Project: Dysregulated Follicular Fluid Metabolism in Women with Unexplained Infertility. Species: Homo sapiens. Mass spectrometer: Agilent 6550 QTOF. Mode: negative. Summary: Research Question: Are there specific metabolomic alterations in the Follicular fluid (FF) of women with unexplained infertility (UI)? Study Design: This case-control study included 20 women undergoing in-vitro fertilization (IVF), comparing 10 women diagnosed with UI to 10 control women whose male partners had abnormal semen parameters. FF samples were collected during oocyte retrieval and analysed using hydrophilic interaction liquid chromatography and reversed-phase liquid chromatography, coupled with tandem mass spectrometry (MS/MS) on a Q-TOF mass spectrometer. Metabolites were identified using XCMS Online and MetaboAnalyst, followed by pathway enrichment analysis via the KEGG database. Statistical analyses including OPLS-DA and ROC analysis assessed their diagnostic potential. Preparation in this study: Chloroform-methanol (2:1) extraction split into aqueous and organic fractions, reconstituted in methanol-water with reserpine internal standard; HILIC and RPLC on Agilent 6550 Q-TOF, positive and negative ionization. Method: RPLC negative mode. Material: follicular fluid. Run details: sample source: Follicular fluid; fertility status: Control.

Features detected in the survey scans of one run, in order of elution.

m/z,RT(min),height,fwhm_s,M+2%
159.8393,20.99,6.4e2,4,-
135.8902,20.99,6.0e2,15,-
222.8355,20.99,5.2e2,16,-
187.8693,20.99,4.9e2,18,-
209.8277,20.99,4.7e2,77,-
176.9092,20.99,4.5e2,19,-
346.8812,21.01,8.3e2,72,-
222.8382,21.01,7.1e2,32,-
208.8967,21.01,6.5e2,6,-
134.9132,21.01,3.9e2,12,-
142.9871,21.01,3.8e2,20,-
348.8752,21.01,3.2e2,20,-
236.9235,21.01,3.0e2,10,-
198.9479,21.05,1.3e3,74,-
154.9418,21.05,1.0e3,9,-
265.8440,21.05,6.0e2,16,-
170.9788,21.05,4.9e2,13,-
234.9242,21.06,1.4e3,34,-
172.9488,21.06,6.6e2,13,-
256.9471,21.06,5.7e2,30,-
266.7933,21.06,5.3e2,6,-
165.8297,21.06,4.9e2,13,-
126.8995,21.06,4.2e2,10,-
103.9161,21.06,4.1e2,26,-
255.2268,21.08,1.1e3,10,-
186.8653,21.08,6.0e2,8,-
152.9713,21.08,5.1e2,13,-
356.9110,21.08,4.2e2,13,-
171.0148,21.08,3.3e2,13,-
182.9489,21.10,8.8e2,35,-
162.9948,21.10,6.2e2,37,-
159.8433,21.13,6.5e2,14,-
228.9528,21.13,4.7e2,10,-
214.9205,21.13,4.1e2,6,-
148.9425,21.13,3.1e2,9,-
279.8499,21.15,6.5e2,12,-
258.8135,21.15,6.3e2,31,-
270.7915,21.15,6.0e2,56,-
178.9753,21.15,5.9e2,16,-
411.6431,21.15,3.9e2,24,-
